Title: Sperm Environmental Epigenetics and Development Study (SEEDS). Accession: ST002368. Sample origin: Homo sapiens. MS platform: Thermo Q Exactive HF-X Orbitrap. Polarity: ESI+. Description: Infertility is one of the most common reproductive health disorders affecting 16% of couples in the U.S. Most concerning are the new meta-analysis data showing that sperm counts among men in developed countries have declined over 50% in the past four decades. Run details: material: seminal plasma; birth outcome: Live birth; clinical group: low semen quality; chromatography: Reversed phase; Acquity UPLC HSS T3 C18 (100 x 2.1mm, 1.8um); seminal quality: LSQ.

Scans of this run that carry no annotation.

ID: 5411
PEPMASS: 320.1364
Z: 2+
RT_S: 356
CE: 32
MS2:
picco 320.1371 int. 1.00
picco 298.1237 int. 0.86
picco 86.0965 int. 0.41
picco 298.6239 int. 0.24
picco 311.1320 int. 0.14
picco 84.0808 int. 0.14
picco 84.0445 int. 0.12
picco 308.0570 int. 0.12
picco 232.5759 int. 0.11
picco 289.1182 int. 0.11
picco 290.0476 int. 0.10
picco 482.1559 int. 0.10
picco 289.6141 int. 0.08
picco 311.6290 int. 0.07
picco 354.0568 int. 0.07
picco 242.6088 int. 0.05
picco 336.0557 int. 0.05
picco 260.1967 int. 0.04
END

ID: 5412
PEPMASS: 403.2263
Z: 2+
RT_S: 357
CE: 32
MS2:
picco 403.2258 int. 1.00
picco 129.1021 int. 0.72
picco 84.0807 int. 0.51
picco 394.2196 int. 0.38
picco 70.0654 int. 0.36
picco 102.0552 int. 0.35
picco 84.0445 int. 0.32
picco 88.0392 int. 0.17
picco 110.0715 int. 0.16
picco 540.2990 int. 0.14
picco 394.7144 int. 0.13
picco 156.0778 int. 0.12
picco 434.2629 int. 0.12
picco 563.3086 int. 0.12
picco 351.2006 int. 0.11
picco 531.3006 int. 0.11
picco 87.0553 int. 0.11
picco 385.7069 int. 0.09
END

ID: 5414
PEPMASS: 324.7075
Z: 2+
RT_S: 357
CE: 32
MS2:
picco 302.7133 int. 1.00
picco 110.0715 int. 0.39
picco 279.7106 int. 0.33
picco 303.2174 int. 0.26
picco 114.1020 int. 0.23
picco 156.0778 int. 0.22
picco 302.7921 int. 0.17
picco 72.0805 int. 0.16
picco 86.0960 int. 0.13
picco 250.1915 int. 0.12
picco 108.9098 int. 0.12
picco 98.4398 int. 0.12
picco 95.0829 int. 0.10
picco 92.1492 int. 0.10
END

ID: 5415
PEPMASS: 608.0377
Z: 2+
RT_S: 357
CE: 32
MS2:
picco 110.0717 int. 1.00
picco 84.0448 int. 0.66
picco 84.0805 int. 0.51
picco 129.1024 int. 0.47
picco 136.0761 int. 0.45
picco 239.1507 int. 0.45
picco 147.0763 int. 0.40
picco 130.0496 int. 0.35
picco 86.0962 int. 0.30
picco 101.0715 int. 0.29
picco 256.1770 int. 0.29
picco 602.6197 int. 0.18
picco 369.2613 int. 0.16
picco 126.0549 int. 0.15
picco 602.3050 int. 0.13
picco 875.3729 int. 0.12
picco 681.4014 int. 0.12
picco 553.3452 int. 0.11
END

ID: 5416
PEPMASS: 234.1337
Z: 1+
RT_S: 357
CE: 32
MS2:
picco 104.0708 int. 1.00
picco 145.0497 int. 0.30
picco 216.1238 int. 0.17
picco 202.1089 int. 0.15
END

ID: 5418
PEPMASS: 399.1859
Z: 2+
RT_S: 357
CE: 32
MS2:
picco 110.0719 int. 1.00
picco 201.1235 int. 0.90
picco 129.1032 int. 0.54
picco 86.0968 int. 0.53
picco 84.0810 int. 0.44
picco 203.1038 int. 0.35
picco 74.0601 int. 0.32
picco 156.0774 int. 0.30
picco 84.0444 int. 0.30
picco 567.2622 int. 0.27
picco 88.0396 int. 0.27
picco 70.0654 int. 0.23
picco 231.0981 int. 0.20
picco 72.0827 int. 0.19
picco 217.7722 int. 0.19
picco 229.1187 int. 0.18
picco 454.9264 int. 0.18
picco 60.0452 int. 0.18
END

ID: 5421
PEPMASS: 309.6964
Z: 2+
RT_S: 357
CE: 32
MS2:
picco 309.6927 int. 1.00
picco 218.8696 int. 0.82
picco 84.0810 int. 0.81
picco 147.0768 int. 0.81
picco 136.0760 int. 0.59
picco 208.8823 int. 0.47
picco 130.0507 int. 0.44
picco 110.0705 int. 0.41
picco 278.1817 int. 0.40
picco 302.7847 int. 0.40
picco 334.2387 int. 0.34
picco 72.9368 int. 0.30
picco 236.8773 int. 0.29
picco 105.3851 int. 0.28
picco 138.8713 int. 0.28
picco 294.9335 int. 0.28
picco 60.2845 int. 0.27
picco 65.0553 int. 0.27
END

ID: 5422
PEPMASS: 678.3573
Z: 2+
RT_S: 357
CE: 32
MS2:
picco 678.3582 int. 1.00
picco 129.1025 int. 0.25
picco 120.0809 int. 0.23
picco 664.3606 int. 0.19
picco 664.8599 int. 0.11
picco 604.8259 int. 0.10
picco 110.0715 int. 0.08
picco 669.3550 int. 0.07
picco 669.8649 int. 0.05
picco 605.3273 int. 0.04
picco 240.1356 int. 0.04
picco 590.8347 int. 0.04
picco 185.0921 int. 0.03
picco 665.3630 int. 0.03
picco 222.1247 int. 0.03
picco 591.3293 int. 0.03
picco 540.3048 int. 0.02
picco 186.1276 int. 0.02
END

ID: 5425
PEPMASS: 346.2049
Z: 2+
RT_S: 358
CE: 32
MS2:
picco 84.0810 int. 1.00
picco 328.6872 int. 0.35
picco 337.1993 int. 0.26
picco 156.0768 int. 0.24
picco 337.6959 int. 0.21
picco 319.6819 int. 0.15
picco 110.0713 int. 0.14
picco 213.0981 int. 0.13
picco 341.1926 int. 0.12
picco 545.2924 int. 0.12
picco 527.2898 int. 0.12
picco 329.1851 int. 0.11
picco 315.1967 int. 0.11
picco 328.1963 int. 0.07
picco 333.2064 int. 0.07
picco 86.0967 int. 0.06
picco 85.0283 int. 0.06
picco 129.1028 int. 0.05
END

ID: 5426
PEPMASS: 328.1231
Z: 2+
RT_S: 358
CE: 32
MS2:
picco 86.0964 int. 1.00
picco 312.0645 int. 0.78
picco 306.1084 int. 0.71
picco 84.0447 int. 0.61
picco 84.0809 int. 0.39
picco 297.1036 int. 0.27
picco 328.1246 int. 0.26
picco 132.1028 int. 0.26
picco 284.0721 int. 0.22
picco 306.6131 int. 0.22
picco 294.0570 int. 0.18
picco 297.6028 int. 0.14
picco 274.1040 int. 0.13
picco 169.0616 int. 0.13
picco 266.0617 int. 0.12
picco 305.6115 int. 0.11
picco 480.1172 int. 0.11
picco 443.1685 int. 0.09
END

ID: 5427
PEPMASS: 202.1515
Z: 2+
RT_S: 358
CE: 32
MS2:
picco 72.0810 int. 1.00
picco 144.1100 int. 0.75
picco 158.1069 int. 0.66
picco 331.2425 int. 0.47
picco 137.1018 int. 0.43
picco 55.0548 int. 0.39
picco 314.2121 int. 0.38
picco 189.0020 int. 0.34
picco 174.0529 int. 0.29
picco 193.1461 int. 0.29
picco 160.0160 int. 0.24
picco 95.0733 int. 0.23
picco 149.1028 int. 0.21
picco 167.1131 int. 0.21
picco 260.1633 int. 0.20
picco 172.1193 int. 0.19
picco 129.0905 int. 0.19
picco 140.5885 int. 0.18
END

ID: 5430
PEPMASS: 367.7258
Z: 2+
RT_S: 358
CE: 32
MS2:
picco 156.0770 int. 1.00
picco 350.6996 int. 0.56
picco 579.3760 int. 0.45
picco 110.0713 int. 0.38
picco 87.0556 int. 0.34
picco 84.0804 int. 0.29
picco 88.0396 int. 0.26
picco 256.1861 int. 0.20
picco 351.2052 int. 0.19
picco 367.7246 int. 0.18
picco 279.1901 int. 0.15
picco 359.2185 int. 0.15
picco 187.1105 int. 0.15
picco 336.2565 int. 0.14
picco 86.0965 int. 0.13
picco 465.3372 int. 0.13
picco 580.3764 int. 0.13
picco 327.7006 int. 0.12
END

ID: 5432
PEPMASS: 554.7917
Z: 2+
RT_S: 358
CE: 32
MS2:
picco 110.0714 int. 1.00
picco 129.1026 int. 0.87
picco 84.0808 int. 0.69
picco 84.0450 int. 0.51
picco 86.0962 int. 0.50
picco 120.0820 int. 0.46
picco 101.0712 int. 0.27
picco 498.2559 int. 0.22
picco 156.0763 int. 0.20
picco 201.1250 int. 0.19
picco 136.0758 int. 0.19
picco 216.1010 int. 0.18
picco 554.7897 int. 0.17
picco 185.0912 int. 0.16
picco 157.0973 int. 0.16
picco 302.8044 int. 0.14
picco 121.0839 int. 0.12
picco 546.2879 int. 0.12
END

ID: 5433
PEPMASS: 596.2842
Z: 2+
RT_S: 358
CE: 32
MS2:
picco 110.0716 int. 1.00
picco 84.0443 int. 0.67
picco 129.1022 int. 0.50
picco 147.0772 int. 0.45
picco 86.0965 int. 0.44
picco 136.0752 int. 0.42
picco 130.0503 int. 0.38
picco 84.0812 int. 0.35
picco 101.0714 int. 0.34
picco 209.1294 int. 0.29
picco 239.1502 int. 0.25
picco 199.1465 int. 0.19
picco 227.1400 int. 0.17
picco 195.0890 int. 0.15
picco 681.6375 int. 0.14
picco 201.1236 int. 0.14
picco 256.1768 int. 0.13
picco 849.4183 int. 0.13
END

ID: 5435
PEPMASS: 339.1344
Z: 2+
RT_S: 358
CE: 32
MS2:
picco 84.0807 int. 1.00
picco 84.0451 int. 0.95
picco 215.9586 int. 0.70
picco 512.4528 int. 0.59
picco 60.6991 int. 0.57
picco 185.2470 int. 0.57
picco 76.4711 int. 0.53
picco 182.5493 int. 0.52
END

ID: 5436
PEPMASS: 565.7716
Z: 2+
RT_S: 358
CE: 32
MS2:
picco 110.0715 int. 1.00
picco 565.7758 int. 0.54
picco 209.1401 int. 0.18
picco 561.5232 int. 0.15
picco 561.7717 int. 0.10
picco 237.1341 int. 0.09
picco 164.1184 int. 0.09
picco 561.2750 int. 0.09
picco 84.0446 int. 0.07
picco 736.3801 int. 0.07
picco 136.0747 int. 0.06
picco 93.0450 int. 0.05
picco 83.0606 int. 0.05
picco 675.3225 int. 0.05
picco 736.8783 int. 0.05
picco 708.6790 int. 0.05
picco 678.8692 int. 0.05
picco 111.0755 int. 0.04
END

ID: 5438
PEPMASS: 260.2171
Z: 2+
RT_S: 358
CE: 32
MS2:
picco 250.6609 int. 1.00
picco 251.7046 int. 0.78
picco 183.9125 int. 0.71
picco 227.9396 int. 0.70
picco 213.9603 int. 0.61
picco 203.9388 int. 0.57
picco 260.2184 int. 0.49
picco 213.9220 int. 0.46
picco 185.9289 int. 0.46
picco 112.1126 int. 0.38
picco 168.9257 int. 0.38
picco 84.0811 int. 0.37
picco 231.9720 int. 0.30
picco 252.2051 int. 0.29
picco 58.0656 int. 0.27
picco 201.6239 int. 0.26
picco 251.1566 int. 0.23
picco 391.2899 int. 0.21
END

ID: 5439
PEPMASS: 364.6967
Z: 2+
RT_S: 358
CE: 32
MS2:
picco 306.1343 int. 1.00
picco 110.0710 int. 0.54
picco 73.0284 int. 0.53
picco 156.0771 int. 0.38
picco 336.9319 int. 0.22
picco 84.0448 int. 0.20
picco 84.0809 int. 0.20
picco 192.1022 int. 0.18
picco 335.6826 int. 0.13
picco 120.0815 int. 0.13
picco 312.6785 int. 0.13
picco 157.0769 int. 0.12
picco 86.0970 int. 0.12
picco 364.6962 int. 0.12
picco 87.0660 int. 0.10
picco 105.8776 int. 0.10
END

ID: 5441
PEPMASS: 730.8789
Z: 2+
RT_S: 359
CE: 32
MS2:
picco 730.8828 int. 1.00
picco 129.1023 int. 0.16
picco 120.0812 int. 0.14
picco 678.3619 int. 0.06
picco 604.8240 int. 0.06
picco 110.0722 int. 0.05
picco 892.4658 int. 0.04
picco 664.3589 int. 0.03
picco 721.8705 int. 0.03
picco 590.8312 int. 0.02
picco 678.8586 int. 0.02
picco 867.5252 int. 0.02
picco 240.1362 int. 0.02
picco 1208.6639 int. 0.02
picco 569.3045 int. 0.02
picco 782.4396 int. 0.02
picco 253.1201 int. 0.02
picco 605.3365 int. 0.02
END

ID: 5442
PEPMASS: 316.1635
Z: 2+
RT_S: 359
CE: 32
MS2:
picco 152.0580 int. 1.00
picco 302.0568 int. 0.98
picco 120.0809 int. 0.83
picco 302.8124 int. 0.69
picco 65.3312 int. 0.50
picco 124.3899 int. 0.49
picco 166.6972 int. 0.43
END

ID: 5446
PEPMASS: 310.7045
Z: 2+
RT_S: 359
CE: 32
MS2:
picco 310.7047 int. 1.00
picco 84.0809 int. 0.49
picco 279.1892 int. 0.38
picco 336.2535 int. 0.27
picco 257.1940 int. 0.26
picco 265.1913 int. 0.21
picco 288.1951 int. 0.17
picco 110.0716 int. 0.11
picco 288.7053 int. 0.11
picco 279.6907 int. 0.11
picco 287.7024 int. 0.11
picco 130.0866 int. 0.10
picco 278.6964 int. 0.10
picco 257.6953 int. 0.09
picco 222.1564 int. 0.09
picco 256.1868 int. 0.07
picco 265.6928 int. 0.07
picco 86.0965 int. 0.07
END

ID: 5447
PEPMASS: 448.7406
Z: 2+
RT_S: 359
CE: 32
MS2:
picco 110.0715 int. 1.00
picco 448.7408 int. 0.70
picco 213.0983 int. 0.25
picco 684.3803 int. 0.16
picco 72.0810 int. 0.12
picco 656.3918 int. 0.11
picco 411.2248 int. 0.10
picco 269.1253 int. 0.10
picco 286.1485 int. 0.09
picco 585.3113 int. 0.09
picco 159.0926 int. 0.08
picco 86.0970 int. 0.07
picco 397.2256 int. 0.07
picco 201.1250 int. 0.06
picco 84.0443 int. 0.06
picco 130.0657 int. 0.06
picco 183.0807 int. 0.05
picco 557.3168 int. 0.05
END

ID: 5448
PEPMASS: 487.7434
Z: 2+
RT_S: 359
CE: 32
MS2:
picco 120.0810 int. 1.00
picco 444.2862 int. 0.77
picco 187.1084 int. 0.46
picco 106.0500 int. 0.34
picco 604.8259 int. 0.33
picco 129.1024 int. 0.33
picco 605.3240 int. 0.24
picco 188.1181 int. 0.22
picco 72.0809 int. 0.20
picco 215.1028 int. 0.20
picco 760.3798 int. 0.18
picco 84.0807 int. 0.16
picco 202.1363 int. 0.16
picco 70.0651 int. 0.15
picco 678.3508 int. 0.13
picco 110.0716 int. 0.13
picco 661.3104 int. 0.12
picco 532.2691 int. 0.12
END

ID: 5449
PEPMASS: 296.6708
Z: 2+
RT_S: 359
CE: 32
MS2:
picco 299.0617 int. 1.00
picco 281.0515 int. 0.21
picco 283.0302 int. 0.18
picco 296.6712 int. 0.15
picco 191.6283 int. 0.08
picco 273.6686 int. 0.08
picco 265.0194 int. 0.07
picco 130.0499 int. 0.07
picco 266.9944 int. 0.04
picco 84.0444 int. 0.04
picco 256.1504 int. 0.03
picco 73.0465 int. 0.03
picco 214.6304 int. 0.03
picco 242.1513 int. 0.03
picco 308.2221 int. 0.02
picco 110.0709 int. 0.02
END

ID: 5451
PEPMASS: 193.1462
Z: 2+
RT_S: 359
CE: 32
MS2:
picco 161.0124 int. 1.00
picco 84.9598 int. 0.94
picco 132.9579 int. 0.57
picco 179.0226 int. 0.42
picco 72.9370 int. 0.30
picco 133.0175 int. 0.30
picco 116.9623 int. 0.30
picco 178.9634 int. 0.29
picco 160.9517 int. 0.27
picco 90.9479 int. 0.24
picco 150.9688 int. 0.17
picco 146.9685 int. 0.16
picco 115.0073 int. 0.13
picco 118.9430 int. 0.13
picco 147.9654 int. 0.13
picco 164.9825 int. 0.12
picco 158.1079 int. 0.10
picco 104.9639 int. 0.10
END

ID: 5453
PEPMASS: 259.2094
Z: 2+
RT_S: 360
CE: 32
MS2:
picco 250.7016 int. 1.00
picco 218.8696 int. 0.49
picco 259.2094 int. 0.48
picco 164.9001 int. 0.47
picco 112.1128 int. 0.47
picco 84.0806 int. 0.43
picco 227.9365 int. 0.38
picco 183.9141 int. 0.35
picco 202.9131 int. 0.33
picco 183.1138 int. 0.32
picco 244.9244 int. 0.29
picco 251.1961 int. 0.28
picco 185.9281 int. 0.24
picco 86.0972 int. 0.23
picco 84.9597 int. 0.23
picco 367.2191 int. 0.20
picco 389.2815 int. 0.20
picco 127.0496 int. 0.20
END

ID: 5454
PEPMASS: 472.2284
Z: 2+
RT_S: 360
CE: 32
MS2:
picco 450.2309 int. 1.00
picco 110.0717 int. 0.99
picco 428.2172 int. 0.88
picco 84.0445 int. 0.72
picco 136.0760 int. 0.62
picco 84.0807 int. 0.56
picco 129.1027 int. 0.45
picco 371.6792 int. 0.43
picco 86.0962 int. 0.42
picco 450.7360 int. 0.40
picco 201.1246 int. 0.40
picco 70.0653 int. 0.37
picco 393.6926 int. 0.21
picco 199.3644 int. 0.20
picco 101.0715 int. 0.20
picco 73.3449 int. 0.19
picco 72.0812 int. 0.17
picco 287.1733 int. 0.17
END

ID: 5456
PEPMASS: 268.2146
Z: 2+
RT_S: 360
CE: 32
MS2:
picco 259.7026 int. 1.00
picco 209.6579 int. 0.83
picco 218.1700 int. 0.82
picco 84.0802 int. 0.68
picco 112.1124 int. 0.66
picco 250.6589 int. 0.60
picco 58.0656 int. 0.39
picco 216.2460 int. 0.37
picco 97.3331 int. 0.32
picco 128.9592 int. 0.29
picco 194.6484 int. 0.29
picco 105.2692 int. 0.28
END

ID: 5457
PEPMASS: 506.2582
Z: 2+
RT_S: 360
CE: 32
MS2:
picco 110.0714 int. 1.00
picco 84.0809 int. 0.43
picco 129.1019 int. 0.32
picco 86.0964 int. 0.29
picco 84.0448 int. 0.23
picco 166.0607 int. 0.17
picco 251.1474 int. 0.16
picco 72.0811 int. 0.11
picco 444.2874 int. 0.11
picco 477.7400 int. 0.10
picco 136.0755 int. 0.09
picco 105.0661 int. 0.09
picco 234.1241 int. 0.09
picco 477.9886 int. 0.09
picco 159.0767 int. 0.09
picco 502.0099 int. 0.08
picco 591.2877 int. 0.08
picco 120.0808 int. 0.08
END

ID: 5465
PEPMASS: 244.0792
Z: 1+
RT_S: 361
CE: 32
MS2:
picco 244.0772 int. 1.00
picco 226.0685 int. 0.09
picco 181.9172 int. 0.09
picco 229.9302 int. 0.08
picco 185.9126 int. 0.07
picco 211.9614 int. 0.05
picco 163.9004 int. 0.04
picco 86.9664 int. 0.04
picco 84.0809 int. 0.04
picco 93.0705 int. 0.03
END

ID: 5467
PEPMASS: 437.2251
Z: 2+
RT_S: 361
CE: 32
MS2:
picco 393.2173 int. 1.00
picco 415.2301 int. 0.64
picco 336.6753 int. 0.41
picco 393.7189 int. 0.30
picco 415.7323 int. 0.21
picco 185.0926 int. 0.17
picco 437.2266 int. 0.14
picco 287.1768 int. 0.13
picco 337.1765 int. 0.09
picco 84.0448 int. 0.09
picco 358.6884 int. 0.08
picco 222.6565 int. 0.08
picco 213.0876 int. 0.06
picco 230.6356 int. 0.06
picco 166.1140 int. 0.06
picco 70.0653 int. 0.05
picco 556.3184 int. 0.05
picco 351.6996 int. 0.05
END

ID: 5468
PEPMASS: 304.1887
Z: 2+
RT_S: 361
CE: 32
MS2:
picco 130.0500 int. 1.00
picco 84.0445 int. 0.59
picco 415.2983 int. 0.40
picco 433.3079 int. 0.29
picco 416.2954 int. 0.14
picco 147.0773 int. 0.14
picco 275.1295 int. 0.12
picco 286.6712 int. 0.11
picco 272.6747 int. 0.10
picco 350.2349 int. 0.09
picco 84.0810 int. 0.09
picco 332.2247 int. 0.08
picco 277.6660 int. 0.08
picco 254.6648 int. 0.07
picco 232.1514 int. 0.07
picco 460.3175 int. 0.07
picco 278.1581 int. 0.06
picco 218.8710 int. 0.06
END

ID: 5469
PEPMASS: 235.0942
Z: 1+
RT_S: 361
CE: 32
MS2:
picco 235.0938 int. 1.00
picco 189.0430 int. 0.10
picco 84.9601 int. 0.10
picco 217.0392 int. 0.07
picco 207.0536 int. 0.06
picco 189.0054 int. 0.04
picco 171.0324 int. 0.04
picco 129.0227 int. 0.04
picco 217.0829 int. 0.04
picco 220.9833 int. 0.03
picco 142.9998 int. 0.02
picco 147.0341 int. 0.02
picco 190.9729 int. 0.02
picco 102.9697 int. 0.02
picco 98.9755 int. 0.02
picco 218.0936 int. 0.02
END

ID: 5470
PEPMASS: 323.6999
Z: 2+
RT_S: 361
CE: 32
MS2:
picco 301.7035 int. 1.00
picco 110.0715 int. 0.41
picco 302.2056 int. 0.32
picco 156.0763 int. 0.28
picco 218.8669 int. 0.26
picco 208.8839 int. 0.23
picco 278.7033 int. 0.21
picco 114.1026 int. 0.20
picco 447.3320 int. 0.18
picco 190.0864 int. 0.16
picco 144.0822 int. 0.16
picco 308.9260 int. 0.14
picco 84.0817 int. 0.14
picco 258.8648 int. 0.13
picco 72.0808 int. 0.11
picco 263.4096 int. 0.10
picco 249.1751 int. 0.09
picco 340.4733 int. 0.08
END

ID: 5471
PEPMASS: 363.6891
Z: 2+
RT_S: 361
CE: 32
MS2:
picco 335.1787 int. 1.00
picco 363.6886 int. 0.76
picco 312.1756 int. 0.70
picco 335.6841 int. 0.37
picco 312.6768 int. 0.28
picco 123.0438 int. 0.26
picco 354.6817 int. 0.25
picco 165.0556 int. 0.22
picco 340.6840 int. 0.22
picco 326.1731 int. 0.22
picco 147.0446 int. 0.19
picco 110.0709 int. 0.17
picco 303.1707 int. 0.17
picco 350.2307 int. 0.16
picco 280.1679 int. 0.16
picco 119.0499 int. 0.14
picco 156.0774 int. 0.13
picco 332.2251 int. 0.11
END

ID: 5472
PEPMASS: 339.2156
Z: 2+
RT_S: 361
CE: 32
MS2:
picco 339.2196 int. 1.00
picco 279.1875 int. 0.80
picco 84.0807 int. 0.64
picco 257.1954 int. 0.36
picco 279.6904 int. 0.34
picco 336.2529 int. 0.28
picco 110.0717 int. 0.27
picco 265.1924 int. 0.18
picco 287.7028 int. 0.18
picco 256.1843 int. 0.15
picco 310.9385 int. 0.13
picco 330.2103 int. 0.12
picco 356.7509 int. 0.11
picco 330.7172 int. 0.11
picco 154.4447 int. 0.11
picco 202.5801 int. 0.10
picco 130.0868 int. 0.09
END

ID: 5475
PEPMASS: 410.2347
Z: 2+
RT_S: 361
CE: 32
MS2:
picco 410.2346 int. 1.00
picco 84.0810 int. 0.47
picco 129.1027 int. 0.23
picco 110.0716 int. 0.21
picco 460.2786 int. 0.13
picco 302.7733 int. 0.11
picco 401.2299 int. 0.10
picco 401.7349 int. 0.07
picco 195.0895 int. 0.07
picco 84.0448 int. 0.07
picco 72.0812 int. 0.06
picco 470.2408 int. 0.06
picco 442.2689 int. 0.06
picco 250.9323 int. 0.06
picco 100.9458 int. 0.05
picco 121.3756 int. 0.05
picco 469.2545 int. 0.05
END

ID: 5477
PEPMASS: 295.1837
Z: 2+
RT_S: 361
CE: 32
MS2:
picco 130.0507 int. 1.00
picco 415.2936 int. 0.62
picco 250.8942 int. 0.53
picco 236.8763 int. 0.42
picco 84.0446 int. 0.39
picco 208.8842 int. 0.32
picco 268.8991 int. 0.31
picco 190.8731 int. 0.28
picco 254.8891 int. 0.24
picco 153.0426 int. 0.23
picco 218.8674 int. 0.23
picco 281.9140 int. 0.22
picco 248.9037 int. 0.22
picco 262.8940 int. 0.21
picco 110.0708 int. 0.19
picco 172.8599 int. 0.18
picco 84.9598 int. 0.16
picco 84.0811 int. 0.16
END

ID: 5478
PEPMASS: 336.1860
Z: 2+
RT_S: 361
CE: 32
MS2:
picco 313.1819 int. 1.00
picco 336.1906 int. 0.94
picco 218.8684 int. 0.44
picco 123.0431 int. 0.43
picco 119.0486 int. 0.33
picco 547.6010 int. 0.31
END

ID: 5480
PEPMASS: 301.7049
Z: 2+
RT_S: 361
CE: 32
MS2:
picco 85.0285 int. 1.00
picco 99.0810 int. 0.34
picco 301.7067 int. 0.25
picco 81.0699 int. 0.16
picco 60.0807 int. 0.12
picco 145.0498 int. 0.12
picco 283.0538 int. 0.10
picco 278.6996 int. 0.10
picco 123.0804 int. 0.10
picco 319.0974 int. 0.08
picco 84.0804 int. 0.06
picco 243.1216 int. 0.06
picco 110.0721 int. 0.06
picco 249.1852 int. 0.05
picco 144.1024 int. 0.05
picco 156.0773 int. 0.05
picco 225.1134 int. 0.05
picco 123.5731 int. 0.05
END

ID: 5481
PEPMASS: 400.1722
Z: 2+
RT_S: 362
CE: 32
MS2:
picco 70.0649 int. 1.00
picco 86.0969 int. 0.66
picco 110.0717 int. 0.54
picco 343.1682 int. 0.40
picco 84.0442 int. 0.32
picco 84.0810 int. 0.21
picco 390.6974 int. 0.18
picco 112.0881 int. 0.18
picco 201.3868 int. 0.17
picco 88.2367 int. 0.15
picco 789.7985 int. 0.15
picco 146.4680 int. 0.14
picco 79.4707 int. 0.14
picco 64.5034 int. 0.13
END

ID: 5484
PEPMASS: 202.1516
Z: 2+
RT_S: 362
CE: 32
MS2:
picco 72.0810 int. 1.00
picco 144.1087 int. 0.99
picco 158.1064 int. 0.88
picco 189.0015 int. 0.71
picco 137.1014 int. 0.68
picco 156.1377 int. 0.60
picco 314.2107 int. 0.54
picco 174.0520 int. 0.53
picco 331.2390 int. 0.50
picco 160.0140 int. 0.49
picco 193.1469 int. 0.41
picco 173.9837 int. 0.35
picco 55.0545 int. 0.34
picco 84.9599 int. 0.30
picco 140.5875 int. 0.26
picco 172.1215 int. 0.25
picco 95.0725 int. 0.24
picco 70.0650 int. 0.23
END

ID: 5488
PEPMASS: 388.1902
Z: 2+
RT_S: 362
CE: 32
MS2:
picco 120.0809 int. 1.00
picco 156.0777 int. 0.41
picco 110.0718 int. 0.28
picco 484.2534 int. 0.15
picco 145.0615 int. 0.15
picco 117.0671 int. 0.15
picco 267.1093 int. 0.13
picco 207.1129 int. 0.13
picco 316.1650 int. 0.11
picco 86.0966 int. 0.11
picco 101.0707 int. 0.10
picco 99.0559 int. 0.07
picco 235.1065 int. 0.07
picco 129.0667 int. 0.07
picco 248.1147 int. 0.07
picco 249.1043 int. 0.07
picco 173.1306 int. 0.07
picco 397.2238 int. 0.06
END

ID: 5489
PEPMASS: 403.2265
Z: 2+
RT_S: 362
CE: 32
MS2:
picco 394.2215 int. 1.00
picco 394.7230 int. 0.27
picco 385.7061 int. 0.21
picco 88.0398 int. 0.17
picco 156.0769 int. 0.14
picco 84.0814 int. 0.11
picco 129.1036 int. 0.10
picco 110.0724 int. 0.10
picco 87.0559 int. 0.10
picco 376.7024 int. 0.09
picco 545.2983 int. 0.09
picco 213.0983 int. 0.09
picco 403.2223 int. 0.08
picco 70.0291 int. 0.08
picco 385.2144 int. 0.07
picco 342.1936 int. 0.07
picco 488.2767 int. 0.06
picco 209.0940 int. 0.05
END

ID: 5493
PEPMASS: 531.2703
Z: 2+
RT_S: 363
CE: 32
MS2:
picco 110.0715 int. 1.00
picco 201.1245 int. 0.31
picco 129.1030 int. 0.30
picco 86.0965 int. 0.28
picco 187.1439 int. 0.27
picco 84.0444 int. 0.24
picco 84.0813 int. 0.24
picco 156.0779 int. 0.14
picco 101.0713 int. 0.12
picco 136.0758 int. 0.12
picco 120.0818 int. 0.11
picco 636.9902 int. 0.08
picco 88.0401 int. 0.07
picco 215.8873 int. 0.07
picco 681.8264 int. 0.07
picco 225.0977 int. 0.06
picco 527.0176 int. 0.06
picco 74.0602 int. 0.06
END

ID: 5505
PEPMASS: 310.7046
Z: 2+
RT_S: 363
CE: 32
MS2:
picco 278.6826 int. 1.00
picco 84.0809 int. 0.86
picco 256.6875 int. 0.59
picco 264.6854 int. 0.54
picco 287.6882 int. 0.38
picco 335.2411 int. 0.31
picco 279.1835 int. 0.24
picco 334.2365 int. 0.21
picco 110.0714 int. 0.21
picco 287.1954 int. 0.19
picco 130.0867 int. 0.18
picco 85.0844 int. 0.18
picco 255.6812 int. 0.17
picco 156.0770 int. 0.14
picco 278.1866 int. 0.13
picco 257.1870 int. 0.12
picco 464.3204 int. 0.12
picco 265.1880 int. 0.12
END

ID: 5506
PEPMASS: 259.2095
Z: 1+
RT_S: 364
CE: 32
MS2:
picco 218.8697 int. 1.00
picco 84.0809 int. 0.88
picco 183.9132 int. 0.72
picco 84.9596 int. 0.70
picco 112.1124 int. 0.69
picco 202.9143 int. 0.68
picco 244.9312 int. 0.68
picco 164.8982 int. 0.53
picco 213.9635 int. 0.47
picco 213.9202 int. 0.47
picco 127.0500 int. 0.42
picco 58.0650 int. 0.41
picco 168.9272 int. 0.39
picco 136.9036 int. 0.36
END

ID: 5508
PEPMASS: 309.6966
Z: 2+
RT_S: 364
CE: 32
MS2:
picco 309.6967 int. 1.00
picco 278.1810 int. 0.48
picco 84.0809 int. 0.46
picco 256.1860 int. 0.28
picco 264.1830 int. 0.27
picco 334.2379 int. 0.24
picco 287.1873 int. 0.16
picco 278.6825 int. 0.15
picco 110.0715 int. 0.11
picco 130.0866 int. 0.09
picco 256.6873 int. 0.09
picco 286.6938 int. 0.09
picco 264.6841 int. 0.08
picco 255.1786 int. 0.07
picco 156.0772 int. 0.07
picco 463.3156 int. 0.05
picco 443.3015 int. 0.05
picco 287.6889 int. 0.05
END

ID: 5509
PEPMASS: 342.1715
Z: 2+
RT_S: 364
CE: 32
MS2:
picco 201.1235 int. 1.00
picco 156.0770 int. 0.86
picco 86.0965 int. 0.43
picco 110.0714 int. 0.36
picco 454.2411 int. 0.14
picco 88.0394 int. 0.12
picco 269.1608 int. 0.11
picco 183.1132 int. 0.10
picco 202.1267 int. 0.10
picco 141.1022 int. 0.10
picco 455.2325 int. 0.09
picco 229.1178 int. 0.08
picco 156.1022 int. 0.08
picco 158.0928 int. 0.07
picco 186.0876 int. 0.07
picco 157.0797 int. 0.06
picco 340.1978 int. 0.05
picco 437.2162 int. 0.05
END

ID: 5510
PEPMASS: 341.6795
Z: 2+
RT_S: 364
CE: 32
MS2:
picco 201.1236 int. 1.00
picco 156.0770 int. 0.84
picco 86.0965 int. 0.43
picco 110.0715 int. 0.36
picco 454.2413 int. 0.16
picco 88.0394 int. 0.12
picco 183.1133 int. 0.11
picco 269.1609 int. 0.10
picco 141.1030 int. 0.10
picco 156.1022 int. 0.08
picco 229.1185 int. 0.08
picco 158.0925 int. 0.08
picco 186.0874 int. 0.08
picco 455.2325 int. 0.07
picco 202.1265 int. 0.07
picco 437.2132 int. 0.05
picco 157.0801 int. 0.04
picco 138.0912 int. 0.04
END

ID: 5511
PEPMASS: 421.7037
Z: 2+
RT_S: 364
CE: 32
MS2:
picco 350.2326 int. 1.00
picco 404.2801 int. 0.77
picco 399.7073 int. 0.66
picco 234.1489 int. 0.57
picco 72.0808 int. 0.36
picco 161.1201 int. 0.26
picco 343.1680 int. 0.26
picco 332.2206 int. 0.21
picco 162.1260 int. 0.19
picco 400.2125 int. 0.18
picco 288.1979 int. 0.18
picco 148.1124 int. 0.16
picco 405.2808 int. 0.16
picco 110.0717 int. 0.15
picco 81.0700 int. 0.14
picco 108.0803 int. 0.13
picco 305.2211 int. 0.12
picco 351.2352 int. 0.11
END

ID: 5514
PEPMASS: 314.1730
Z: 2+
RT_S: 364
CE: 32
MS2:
picco 291.1706 int. 1.00
picco 314.1735 int. 0.93
picco 268.1684 int. 0.38
picco 291.6724 int. 0.37
picco 123.0443 int. 0.33
picco 308.2225 int. 0.32
picco 165.0552 int. 0.29
picco 147.0442 int. 0.22
picco 119.0494 int. 0.22
picco 300.0634 int. 0.14
picco 107.0495 int. 0.12
picco 268.6692 int. 0.12
picco 110.0719 int. 0.12
picco 417.2831 int. 0.09
picco 136.0763 int. 0.06
picco 463.2961 int. 0.06
picco 222.1620 int. 0.06
picco 309.2240 int. 0.05
END

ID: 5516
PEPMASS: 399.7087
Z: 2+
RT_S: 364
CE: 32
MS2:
picco 399.7104 int. 1.00
picco 343.1691 int. 0.34
picco 110.0714 int. 0.18
picco 70.0654 int. 0.16
picco 343.6683 int. 0.11
picco 86.0967 int. 0.11
picco 84.0813 int. 0.11
picco 287.1823 int. 0.07
picco 222.6558 int. 0.06
picco 537.2795 int. 0.06
picco 201.1223 int. 0.06
picco 84.0452 int. 0.06
picco 102.0547 int. 0.05
picco 97.0286 int. 0.05
picco 373.2059 int. 0.05
picco 171.1272 int. 0.05
picco 180.0690 int. 0.05
END

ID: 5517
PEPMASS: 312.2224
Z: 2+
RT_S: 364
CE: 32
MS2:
picco 299.0628 int. 1.00
picco 112.1121 int. 0.26
picco 281.0522 int. 0.24
picco 281.2227 int. 0.23
picco 84.0810 int. 0.22
picco 129.1386 int. 0.18
picco 283.0280 int. 0.15
picco 91.0559 int. 0.09
picco 203.2225 int. 0.09
picco 303.1788 int. 0.08
picco 272.7165 int. 0.08
picco 149.0262 int. 0.08
picco 58.0650 int. 0.07
picco 65.2960 int. 0.07
picco 194.3357 int. 0.07
picco 125.3479 int. 0.07
picco 211.6627 int. 0.06
picco 220.1700 int. 0.06
END

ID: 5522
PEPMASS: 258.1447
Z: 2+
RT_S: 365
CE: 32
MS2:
picco 243.9377 int. 1.00
picco 183.9116 int. 0.89
picco 104.1072 int. 0.87
picco 85.0291 int. 0.63
picco 229.9305 int. 0.61
picco 111.0446 int. 0.55
picco 302.7734 int. 0.49
picco 134.0583 int. 0.45
picco 227.9248 int. 0.44
picco 218.8707 int. 0.43
picco 81.4783 int. 0.41
picco 58.4881 int. 0.40
picco 106.1915 int. 0.39
END

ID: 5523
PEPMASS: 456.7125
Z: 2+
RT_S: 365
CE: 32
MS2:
picco 156.0771 int. 1.00
picco 157.0798 int. 0.55
picco 110.0716 int. 0.51
picco 158.0853 int. 0.26
picco 70.0652 int. 0.26
picco 86.0965 int. 0.21
picco 111.0760 int. 0.16
picco 186.0889 int. 0.12
picco 270.1637 int. 0.09
picco 84.0445 int. 0.09
picco 271.1682 int. 0.08
picco 187.0925 int. 0.08
picco 84.0810 int. 0.08
picco 269.1605 int. 0.07
picco 229.1572 int. 0.07
picco 126.0548 int. 0.07
picco 301.1772 int. 0.06
picco 120.0809 int. 0.06
END

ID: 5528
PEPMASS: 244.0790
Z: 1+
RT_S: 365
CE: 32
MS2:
picco 244.0778 int. 1.00
picco 226.0694 int. 0.12
picco 181.9171 int. 0.09
picco 229.9277 int. 0.08
picco 185.9078 int. 0.07
picco 84.9593 int. 0.05
picco 183.8680 int. 0.05
picco 163.9040 int. 0.04
END

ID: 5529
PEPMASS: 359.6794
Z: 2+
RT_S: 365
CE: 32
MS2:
picco 207.1129 int. 1.00
picco 156.0770 int. 0.46
picco 120.0810 int. 0.46
picco 110.0715 int. 0.24
picco 484.2512 int. 0.22
picco 162.0916 int. 0.17
picco 267.1090 int. 0.15
picco 173.1284 int. 0.12
picco 235.1080 int. 0.11
picco 87.0554 int. 0.10
picco 60.0447 int. 0.10
picco 101.0709 int. 0.10
picco 249.0985 int. 0.10
picco 208.1147 int. 0.09
picco 144.0811 int. 0.08
picco 221.1031 int. 0.07
picco 266.1232 int. 0.06
picco 284.1340 int. 0.06
END

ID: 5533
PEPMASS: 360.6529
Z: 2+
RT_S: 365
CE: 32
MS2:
picco 360.6530 int. 1.00
picco 110.0715 int. 0.68
picco 207.1130 int. 0.65
picco 303.1398 int. 0.53
picco 156.0769 int. 0.45
picco 208.1158 int. 0.36
picco 120.0810 int. 0.35
picco 280.1370 int. 0.15
picco 485.2562 int. 0.14
picco 246.5981 int. 0.13
picco 303.6394 int. 0.12
picco 121.0843 int. 0.12
picco 267.1108 int. 0.11
picco 162.0913 int. 0.11
picco 157.0793 int. 0.10
picco 101.0712 int. 0.09
picco 86.0964 int. 0.09
picco 294.6294 int. 0.09
END

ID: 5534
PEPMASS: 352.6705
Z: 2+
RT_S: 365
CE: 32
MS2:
picco 352.6701 int. 1.00
picco 156.0769 int. 0.82
picco 110.0715 int. 0.59
picco 201.1236 int. 0.37
picco 414.2005 int. 0.16
picco 343.1604 int. 0.15
picco 682.3529 int. 0.14
picco 229.1184 int. 0.12
picco 86.0964 int. 0.10
picco 87.0555 int. 0.09
picco 521.2675 int. 0.09
picco 269.1620 int. 0.09
picco 295.1558 int. 0.06
picco 476.2202 int. 0.06
picco 549.2593 int. 0.06
picco 178.0589 int. 0.05
picco 408.1849 int. 0.05
picco 186.0879 int. 0.05
END
